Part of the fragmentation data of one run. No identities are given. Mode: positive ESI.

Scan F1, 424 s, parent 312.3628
mz | Relative intensity
94.0393 | 4
94.0933 | 3
97.0995 | 5
111.1170 | 3
139.1124 | 3
153.1263 | 4
166.9165 | 4
177.0523 | 3
180.1428 | 5
189.0461 | 3
215.1780 | 3
217.1999 | 6
246.8505 | 4
264.1695 | 5
269.1808 | 6
270.1887 | 3
271.1795 | 4
272.2161 | 4
287.3476 | 7
291.0127 | 3
299.2694 | 4
301.3041 | 4
309.0743 | 3
310.2335 | 4
310.3562 | 5
312.3614 | 100

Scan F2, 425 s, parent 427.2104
mz | Relative intensity
109.0061 | 5
135.0210 | 7
142.9409 | 10
142.9647 | 6
158.9581 | 8
202.9751 | 6
207.1730 | 5
209.0448 | 6
217.1000 | 10
221.1981 | 9
227.1664 | 7
231.0493 | 7
295.9697 | 8
310.3069 | 6
311.2910 | 8
312.1466 | 7
324.3269 | 6
332.1908 | 8
336.2183 | 7
338.1697 | 11
338.3344 | 8
349.2715 | 7
350.2131 | 8
365.2606 | 7
369.2353 | 6
384.2376 | 6
385.1939 | 9
385.2330 | 6
389.3257 | 10
408.3461 | 5
425.2787 | 6
425.3196 | 13
425.3717 | 6
427.2083 | 100

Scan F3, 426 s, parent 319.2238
mz | Relative intensity
100.0116 | 7
104.8941 | 6
135.0788 | 11
188.1386 | 7
189.1007 | 5
229.2197 | 7
231.0674 | 15
245.0619 | 12
245.1086 | 10
247.8362 | 5
259.2082 | 12
259.2466 | 10
279.1549 | 13
281.2336 | 12
291.1755 | 10
297.1693 | 9
303.2206 | 10
317.1098 | 12
317.2064 | 19
319.2242 | 100

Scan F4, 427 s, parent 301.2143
mz | Relative intensity
95.0803 | 25
117.0641 | 28
175.1479 | 22
219.2059 | 24
227.2022 | 28
229.0297 | 22
229.0930 | 9
237.2124 | 25
238.2157 | 22
239.2464 | 20
245.2144 | 21
246.1439 | 26
259.2400 | 21
299.3308 | 7
301.2114 | 100

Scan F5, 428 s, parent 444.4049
mz | Relative intensity
95.0900 | 5
130.0540 | 5
133.0992 | 4
135.0001 | 6
142.9432 | 5
208.7772 | 5
227.1183 | 5
228.2294 | 6
235.1998 | 5
260.9444 | 5
281.2969 | 4
285.0611 | 5
285.1619 | 5
286.2080 | 6
291.7831 | 5
301.1137 | 5
309.1894 | 5
310.0088 | 5
311.1381 | 6
311.2915 | 28
312.2961 | 5
313.2932 | 5
331.0562 | 5
335.2335 | 5
345.1994 | 5
381.4260 | 5
383.2510 | 5
385.1859 | 4
387.1609 | 5
403.1306 | 5
403.2385 | 5
428.3923 | 5
441.3306 | 5
441.7627 | 6
442.3972 | 5
444.4037 | 100

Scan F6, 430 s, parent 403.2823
mz | Relative intensity
84.9651 | 5
110.9805 | 6
121.1078 | 8
156.0905 | 5
163.0741 | 5
167.0628 | 6
177.0070 | 4
229.2130 | 4
248.1835 | 8
263.2286 | 5
267.1590 | 6
275.2053 | 5
283.2732 | 7
285.1732 | 7
285.2022 | 5
303.1858 | 5
305.0112 | 5
311.2960 | 5
312.2975 | 9
325.2728 | 6
326.2649 | 4
335.2007 | 6
357.1857 | 5
359.2234 | 9
360.2274 | 6
362.7891 | 12
363.3048 | 7
365.1735 | 5
371.2971 | 7
372.7923 | 5
380.8159 | 10
400.2905 | 5
401.0753 | 6
401.2622 | 7
401.3867 | 19
403.2811 | 100

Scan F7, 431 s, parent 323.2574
mz | Relative intensity
134.9977 | 42
144.9368 | 58
160.1318 | 40
161.0953 | 82
175.1452 | 68
196.2104 | 58
221.1860 | 81
231.7332 | 89
263.0122 | 65
263.1607 | 100
264.9685 | 89
267.1629 | 79
284.9400 | 51
289.1649 | 58
290.8798 | 58
298.1578 | 49
307.0617 | 82
315.0467 | 54
321.2389 | 67
321.3229 | 12

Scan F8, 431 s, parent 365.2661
mz | Relative intensity
126.9699 | 34
128.9826 | 25
147.1229 | 22
154.9984 | 20
157.1040 | 29
166.9830 | 30
170.9955 | 23
178.8892 | 20
196.1323 | 31
273.1818 | 55
274.1761 | 19
327.2325 | 16
331.1756 | 29
333.3085 | 25
335.7364 | 31
347.2137 | 26
363.1647 | 24
363.2435 | 19
365.2663 | 100

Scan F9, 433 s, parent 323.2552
mz | Relative intensity
111.1147 | 10
121.0990 | 10
155.9165 | 10
159.0784 | 10
160.1243 | 8
166.1586 | 9
169.0054 | 6
181.1187 | 11
207.0238 | 8
213.1622 | 15
219.2103 | 9
229.0086 | 17
238.1635 | 10
271.2380 | 12
288.0695 | 13
293.2334 | 11
302.1782 | 12
303.2758 | 10
305.2545 | 9
314.2524 | 9
316.7446 | 7
321.1339 | 6
321.1624 | 8
321.2368 | 13
323.2516 | 100

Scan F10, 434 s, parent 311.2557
mz | Relative intensity
106.9484 | 5
108.9624 | 5
114.9080 | 9
123.9850 | 5
132.0543 | 6
141.0697 | 5
161.1030 | 7
165.8151 | 9
177.0495 | 5
182.9044 | 5
186.1267 | 7
194.1337 | 11
197.1204 | 7
209.1830 | 4
222.8557 | 8
225.9113 | 5
247.2162 | 14
271.1628 | 8
274.1763 | 5
283.1459 | 7
285.1453 | 5
291.1992 | 12
294.6940 | 6
295.3264 | 6
309.1366 | 5
309.1997 | 6
309.2595 | 5
309.2910 | 5
311.2540 | 100

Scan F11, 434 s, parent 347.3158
mz | Relative intensity
98.9734 | 57
127.1450 | 53
127.1607 | 27
151.0886 | 90
235.1725 | 71
260.0098 | 100
267.1632 | 45
285.1688 | 71
289.2125 | 59
295.1930 | 73
299.2898 | 86
307.2574 | 78
312.2696 | 80
328.2056 | 33
331.0818 | 51
342.0270 | 67
345.0765 | 69
345.1146 | 71
345.1516 | 63
345.2451 | 92

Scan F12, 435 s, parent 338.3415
mz | Relative intensity
109.1017 | 34
128.1072 | 36
130.0585 | 39
131.8691 | 31
135.0002 | 40
137.1266 | 32
150.0145 | 34
154.8969 | 47
168.1502 | 27
177.1634 | 29
181.1912 | 31
193.0040 | 42
196.1771 | 49
210.0589 | 36
212.2045 | 33
213.2001 | 32
223.1232 | 33
223.9685 | 40
232.1395 | 38
253.0770 | 34
254.2466 | 68
265.0141 | 29
275.1724 | 31
278.2379 | 31
292.1951 | 32
295.2306 | 39
296.2848 | 36
303.3000 | 98
304.3063 | 38
313.8295 | 37
317.1806 | 37
321.3151 | 70
322.3157 | 59
332.2633 | 38
336.2927 | 59
338.3371 | 100

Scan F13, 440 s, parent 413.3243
mz | Relative intensity
103.0354 | 5
200.0962 | 7
205.0473 | 5
219.2077 | 6
243.1404 | 9
263.8427 | 4
286.2722 | 7
295.2581 | 10
297.1796 | 7
307.2575 | 6
310.2999 | 5
313.1642 | 4
321.9087 | 5
347.2512 | 5
353.2215 | 5
376.8073 | 5
380.0749 | 6
381.3214 | 5
393.3533 | 4
402.9392 | 7
410.0894 | 5
411.1097 | 5
411.2840 | 4
411.3378 | 15
413.3245 | 100

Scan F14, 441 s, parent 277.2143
mz | Relative intensity
149.1341 | 55
151.0522 | 36
189.1608 | 40
223.1201 | 42
256.8616 | 42
275.1083 | 24
275.2284 | 43
277.2133 | 100

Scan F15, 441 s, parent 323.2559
mz | Relative intensity
95.0842 | 5
149.0240 | 9
149.1333 | 6
154.9762 | 6
173.1363 | 6
252.9661 | 9
253.0737 | 5
254.8243 | 6
263.1544 | 3
285.2628 | 6
289.8694 | 7
294.1953 | 6
304.0354 | 5
307.2642 | 6
321.1555 | 5
321.2400 | 100
323.2524 | 28

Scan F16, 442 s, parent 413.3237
mz | Relative intensity
141.1642 | 8
149.0920 | 5
153.1236 | 6
161.1030 | 5
183.1089 | 9
190.0843 | 5
229.7502 | 5
232.1819 | 5
239.0582 | 7
255.2089 | 5
258.1902 | 7
276.1041 | 7
279.1149 | 5
279.1913 | 5
281.1834 | 7
293.1763 | 5
313.1740 | 7
314.1644 | 5
317.1947 | 7
329.3096 | 6
331.1649 | 5
333.3051 | 6
345.9875 | 6
353.2127 | 10
353.2867 | 12
354.2131 | 5
371.2493 | 7
372.2162 | 7
377.3546 | 8
387.2784 | 6
395.3725 | 6
397.3060 | 5
405.7842 | 7
411.2865 | 6
411.3383 | 27
413.3229 | 100

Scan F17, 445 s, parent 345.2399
mz | Relative intensity
112.9897 | 3
113.0807 | 3
127.1428 | 3
132.9891 | 4
135.0025 | 5
139.1170 | 4
170.8396 | 3
185.1533 | 1
196.1967 | 3
204.9846 | 5
205.1556 | 3
212.8922 | 5
215.0873 | 5
234.8857 | 5
243.2242 | 5
291.1517 | 3
299.1900 | 4
302.2304 | 4
311.2015 | 3
311.2303 | 5
311.2787 | 3
337.8771 | 6
343.1210 | 3
343.1653 | 3
345.2396 | 100

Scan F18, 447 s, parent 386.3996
mz | Relative intensity
151.1477 | 6
181.8348 | 3
185.8879 | 4
215.0786 | 3
222.1701 | 4
237.2341 | 6
244.1532 | 6
245.0869 | 5
252.8112 | 4
253.7614 | 5
267.3293 | 4
269.0436 | 4
275.3013 | 4
281.2538 | 4
305.1472 | 6
308.2491 | 4
321.2378 | 5
324.3342 | 5
336.1856 | 6
338.3400 | 4
338.3764 | 5
339.3604 | 4
350.3623 | 4
351.2196 | 5
354.1909 | 3
357.8839 | 5
366.9293 | 3
368.3846 | 10
369.3931 | 13
369.4305 | 5
370.2610 | 6
370.3965 | 6
384.2846 | 6
384.4016 | 6
386.3985 | 100

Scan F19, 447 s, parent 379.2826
mz | Relative intensity
118.0849 | 7
134.0170 | 8
147.0748 | 6
203.1453 | 7
254.1452 | 7
259.2372 | 8
265.2638 | 9
293.1758 | 7
294.1888 | 9
299.1488 | 8
302.9263 | 4
305.2098 | 6
317.2056 | 5
319.8411 | 12
321.2466 | 14
323.2563 | 5
324.2840 | 4
331.2123 | 12
335.2885 | 7
337.2117 | 11
337.7016 | 9
347.1104 | 11
350.2543 | 7
369.9165 | 7
373.2002 | 9
377.2441 | 4
377.3251 | 13
379.2791 | 100

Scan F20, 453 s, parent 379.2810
mz | Relative intensity
112.0270 | 10
158.9127 | 8
190.0650 | 6
226.2073 | 8
231.0823 | 6
231.1791 | 12
242.1109 | 11
251.0482 | 11
281.1499 | 13
287.1919 | 10
299.1518 | 8
307.7561 | 7
319.2074 | 4
321.2480 | 7
337.1929 | 10
337.2733 | 5
338.1620 | 9
338.2023 | 6
340.1705 | 5
352.1073 | 6
353.2958 | 6
357.2006 | 8
360.2878 | 7
368.0618 | 10
376.9305 | 7
377.1005 | 5
377.2484 | 9
377.2964 | 8
379.2804 | 100

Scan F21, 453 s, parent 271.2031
mz | Relative intensity
121.1012 | 27
135.0000 | 26
152.1474 | 33
166.9830 | 32
201.0599 | 38
202.1647 | 27
214.1512 | 45
215.1396 | 27
215.2243 | 9
231.0127 | 41
237.2184 | 36
244.1714 | 49
245.0305 | 28
265.2537 | 35
269.1607 | 32
271.2038 | 100

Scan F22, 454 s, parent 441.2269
mz | Relative intensity
101.0191 | 6
109.0601 | 6
208.9930 | 5
209.0764 | 5
228.0761 | 6
228.1723 | 7
235.1694 | 5
255.1835 | 7
267.8369 | 5
281.0166 | 8
283.2530 | 5
285.2561 | 5
297.2103 | 5
309.7356 | 6
311.2628 | 6
316.2632 | 4
317.2479 | 5
350.7309 | 6
355.2627 | 6
369.6598 | 5
379.1983 | 4
385.3419 | 5
398.1236 | 7
399.1289 | 5
399.1691 | 6
401.1632 | 4
403.3705 | 5
415.2518 | 4
421.2960 | 9
422.4160 | 5
425.3549 | 5
438.2478 | 4
438.2811 | 7
439.3111 | 5
439.4151 | 6
441.2272 | 100

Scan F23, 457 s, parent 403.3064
mz | Relative intensity
129.0946 | 20
169.8994 | 12
171.1365 | 100
172.1382 | 17
173.1469 | 24
177.1423 | 14
225.9922 | 17
246.1568 | 11
255.2091 | 22
284.8094 | 5
295.0462 | 4
301.1693 | 16
312.2897 | 19
313.2060 | 9
321.6803 | 17
345.2294 | 14
367.1428 | 21
374.1889 | 11
376.3170 | 16
384.3275 | 24
385.3347 | 17
389.3573 | 16
392.7379 | 14
394.7242 | 20
401.1516 | 19
401.2791 | 5
401.3429 | 17
401.3830 | 21

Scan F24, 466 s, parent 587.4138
mz | Relative intensity
96.9308 | 5
121.1034 | 6
167.9954 | 5
206.1630 | 6
221.1447 | 5
222.1432 | 5
229.0931 | 5
237.2094 | 7
245.8694 | 4
265.1663 | 5
267.2770 | 6
283.2697 | 6
294.1988 | 6
325.2162 | 6
331.1719 | 6
336.2656 | 5
360.2502 | 6
422.2687 | 5
451.3047 | 5
451.5542 | 4
508.6621 | 6
532.2698 | 5
536.1935 | 6
539.8542 | 5
557.9680 | 5
561.4803 | 6
583.4255 | 7
584.3055 | 8
584.3685 | 6
584.3983 | 6
585.4129 | 5
587.4106 | 100

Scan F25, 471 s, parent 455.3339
mz | Relative intensity
81.1044 | 9
111.1125 | 13
141.0010 | 10
161.1002 | 14
186.0259 | 14
187.0888 | 12
195.0912 | 8
203.1420 | 9
206.8720 | 14
251.1868 | 14
287.1107 | 12
290.2181 | 13
295.8939 | 11
299.1206 | 11
314.0441 | 8
340.2070 | 11
345.1732 | 9
357.2756 | 9
364.2420 | 11
373.2109 | 8
395.2177 | 10
399.7210 | 15
411.2098 | 10
413.2139 | 8
413.2503 | 9
422.3582 | 9
430.7140 | 5
434.2858 | 9
437.8973 | 9
438.3264 | 9
439.3686 | 12
452.3151 | 12
453.2213 | 10
453.2510 | 7
453.3442 | 11
455.3337 | 100

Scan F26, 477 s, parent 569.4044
mz | Relative intensity
109.1099 | 8
142.9361 | 8
174.0356 | 6
177.1607 | 7
186.1646 | 7
196.1798 | 6
209.1196 | 6
214.1862 | 7
215.0843 | 6
227.1963 | 7
228.2113 | 7
246.1128 | 6
248.2457 | 13
252.1691 | 6
258.9166 | 6
265.2491 | 20
266.2504 | 25
283.2580 | 10
284.2653 | 8
285.2733 | 7
315.2836 | 7
356.2611 | 8
413.2589 | 6
422.9683 | 6
460.7777 | 6
525.2817 | 10
527.2220 | 7
527.2963 | 7
530.4860 | 6
531.5180 | 7
532.3524 | 6
532.5132 | 7
545.1012 | 6
551.4466 | 6
567.3770 | 6
569.4008 | 100

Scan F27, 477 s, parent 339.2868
mz | Relative intensity
95.0822 | 4
108.0068 | 1
119.0101 | 2
183.9879 | 4
184.1742 | 9
186.9284 | 6
198.1947 | 7
243.0906 | 6
267.1176 | 7
301.1517 | 7
330.7811 | 6
335.8752 | 9
337.0762 | 5
337.1053 | 6
337.1602 | 8
337.2991 | 4
339.2844 | 100

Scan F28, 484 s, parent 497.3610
mz | Relative intensity
128.1455 | 8
147.8238 | 9
167.0423 | 9
186.1048 | 7
211.1302 | 7
217.1175 | 7
233.0682 | 7
234.1175 | 7
244.1757 | 14
251.1997 | 7
327.2254 | 7
354.2430 | 7
355.2574 | 9
379.2524 | 9
381.2729 | 100
382.2751 | 21
382.3126 | 8
383.2120 | 8
383.2757 | 8
395.2929 | 12
395.7405 | 7
396.3008 | 8
423.2867 | 16
424.2922 | 11
437.3080 | 9
438.3074 | 15
439.3181 | 63
440.3227 | 18
455.1246 | 10
457.1150 | 7
458.1261 | 14
466.2982 | 8
471.2428 | 8
495.2857 | 8
495.3457 | 14
497.3585 | 97

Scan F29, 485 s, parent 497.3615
mz | Relative intensity
156.0883 | 7
161.1942 | 6
165.0884 | 8
217.1160 | 9
231.0949 | 9
231.7883 | 8
239.7638 | 6
245.0373 | 7
245.1806 | 7
271.2681 | 6
297.2280 | 6
355.2681 | 9
357.2767 | 6
360.0242 | 7
362.9112 | 7
381.2746 | 100
382.2797 | 31
383.2750 | 7
395.2817 | 7
416.0234 | 7
423.2867 | 8
423.3293 | 8
429.2215 | 7
439.3165 | 53
440.3265 | 13
444.2978 | 8
455.1398 | 7
455.2247 | 6
455.3011 | 7
466.3214 | 12
470.3197 | 8
493.9368 | 7
494.3533 | 6
494.5819 | 10
495.3476 | 13
497.3593 | 80

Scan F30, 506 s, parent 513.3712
mz | Relative intensity
117.0921 | 18
193.1422 | 16
250.1843 | 34
261.1374 | 16
261.7102 | 16
265.1631 | 17
270.2427 | 17
272.1989 | 84
273.2314 | 17
289.1688 | 18
290.1640 | 17
290.2253 | 18
298.7357 | 29
299.7581 | 17
301.1646 | 16
301.2196 | 56
301.7173 | 52
302.2199 | 17
321.2055 | 23
325.8806 | 21
330.2353 | 100
330.7421 | 21
333.0074 | 16
333.1852 | 55
375.0708 | 16
375.2025 | 27
377.2152 | 35
399.0773 | 16
426.3560 | 21
429.2846 | 23
434.2367 | 28
474.4455 | 16
510.5526 | 25
510.8302 | 18
511.3345 | 34
513.3645 | 63

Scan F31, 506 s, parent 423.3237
mz | Relative intensity
78.0757 | 5
137.9528 | 7
153.0547 | 6
174.9979 | 4
188.9994 | 9
193.1505 | 5
200.9754 | 7
218.7953 | 6
221.2395 | 3
225.1104 | 8
229.8770 | 3
265.7987 | 4
270.7861 | 6
272.9354 | 6
301.2762 | 6
305.0253 | 5
311.8021 | 6
315.0117 | 7
350.1572 | 5
353.3074 | 5
359.0275 | 6
363.7983 | 5
375.8883 | 4
384.1790 | 4
384.2141 | 6
404.3504 | 5
420.6591 | 3
421.1940 | 7
421.2309 | 6
421.3083 | 4
423.3205 | 100

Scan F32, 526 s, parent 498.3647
mz | Relative intensity
117.0919 | 9
162.1071 | 10
173.1046 | 10
207.1440 | 8
215.1453 | 9
220.1481 | 10
228.1599 | 9
235.0988 | 10
246.1905 | 8
257.1885 | 100
271.2869 | 10
273.1848 | 8
286.2087 | 39
286.7103 | 19
287.1411 | 9
289.1595 | 36
297.2133 | 10
304.2455 | 11
315.2319 | 30
316.2238 | 9
331.2136 | 8
342.2694 | 9
344.7407 | 9
345.1945 | 13
347.1430 | 8
355.2782 | 8
374.7811 | 9
392.0589 | 8
399.2791 | 11
399.2930 | 10
402.2896 | 10
408.9126 | 8
495.3191 | 8
495.3692 | 8
496.3975 | 9
498.3652 | 20

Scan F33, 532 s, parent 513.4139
mz | Relative intensity
107.0823 | 2
140.1165 | 2
168.8220 | 2
226.9476 | 2
228.2326 | 2
242.9326 | 2
244.9779 | 2
331.9843 | 2
444.7297 | 2
462.2318 | 2
468.5127 | 3
471.3904 | 2
476.1292 | 3
486.8235 | 2
488.8631 | 2
489.3340 | 2
489.5806 | 2
491.9349 | 2
493.3572 | 2
494.8303 | 2
509.8567 | 7
510.1090 | 2
510.3601 | 13
510.5484 | 2
510.6980 | 2
510.8511 | 8
511.2835 | 2
511.3251 | 4
511.3680 | 6
513.4099 | 100

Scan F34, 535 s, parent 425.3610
mz | Relative intensity
141.0934 | 4
204.9048 | 3
236.1410 | 5
268.9847 | 4
273.2150 | 5
295.2000 | 4
304.7370 | 1
314.9906 | 4
316.8547 | 1
329.8879 | 3
357.1409 | 5
359.0276 | 16
363.3734 | 2
378.4665 | 4
389.1805 | 5
393.9653 | 5
410.4159 | 4
420.4511 | 1
423.1546 | 3
423.1938 | 4
423.2347 | 4
423.2674 | 4
423.3231 | 4
425.3582 | 100

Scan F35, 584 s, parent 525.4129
mz | Relative intensity
76.0458 | 9
217.1062 | 10
249.1907 | 26
256.9578 | 10
298.3477 | 9
299.0872 | 9
301.2836 | 9
312.9845 | 9
313.3085 | 10
318.8705 | 9
353.3042 | 8
389.0868 | 11
392.6673 | 10
418.3731 | 12
438.4362 | 13
447.2939 | 11
455.3395 | 10
456.8270 | 11
468.0438 | 9
498.0145 | 11
515.4091 | 9
519.7964 | 12
522.0234 | 18
522.5996 | 27
522.6907 | 15
522.8591 | 13
523.2739 | 10
523.3814 | 15
523.5635 | 9
523.5973 | 17
523.8793 | 11
525.4099 | 100

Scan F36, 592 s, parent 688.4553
mz | Relative intensity
120.9876 | 7
159.1365 | 7
214.1459 | 8
226.9506 | 7
241.1866 | 8
243.1873 | 7
272.1953 | 9
301.2076 | 6
329.2453 | 6
330.2211 | 7
330.2448 | 6
401.2397 | 7
430.9096 | 7
539.3329 | 7
542.2068 | 35
623.3958 | 8
652.6352 | 8
653.4613 | 7
654.0595 | 7
654.3791 | 7
654.4571 | 100
654.9641 | 53
655.2561 | 7
655.4642 | 43
663.1659 | 7
668.0076 | 8
675.1712 | 7
679.4650 | 8
684.9504 | 15
685.4457 | 13
685.9450 | 17
686.4506 | 7
686.8027 | 25
688.4557 | 21

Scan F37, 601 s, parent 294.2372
mz | Relative intensity
114.0882 | 8
142.1165 | 6
146.9277 | 7
156.9796 | 8
158.9631 | 24
160.1321 | 100
160.2051 | 8
161.1410 | 19
162.1430 | 9
164.8761 | 7
164.9553 | 3
229.0903 | 10
291.8893 | 5

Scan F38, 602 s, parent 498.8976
mz | Relative intensity
158.9658 | 49
160.9971 | 26
224.0847 | 26
226.9088 | 14
226.9522 | 37
257.1938 | 48
273.1824 | 24
308.2249 | 100
315.0969 | 11
327.9861 | 38
362.9363 | 54
363.9355 | 38
364.2659 | 22
366.0114 | 27
430.2573 | 49
430.9145 | 45
433.7398 | 39
443.3209 | 35
463.7823 | 32
465.8332 | 27
466.3058 | 11
478.3381 | 34
496.3813 | 32
496.5675 | 40
496.7982 | 18
497.0999 | 21
497.2374 | 30
497.3817 | 35

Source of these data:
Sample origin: Homo sapiens
Acquired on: maXis
Preparation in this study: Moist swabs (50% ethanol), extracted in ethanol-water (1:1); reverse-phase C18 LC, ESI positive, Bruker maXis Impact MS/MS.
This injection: method: electrospray ionization (positive), C18 reverse phase, maXis Impact; material: skin swab; clinical group: healthy; extract: ethanol-water (1:1)
Project: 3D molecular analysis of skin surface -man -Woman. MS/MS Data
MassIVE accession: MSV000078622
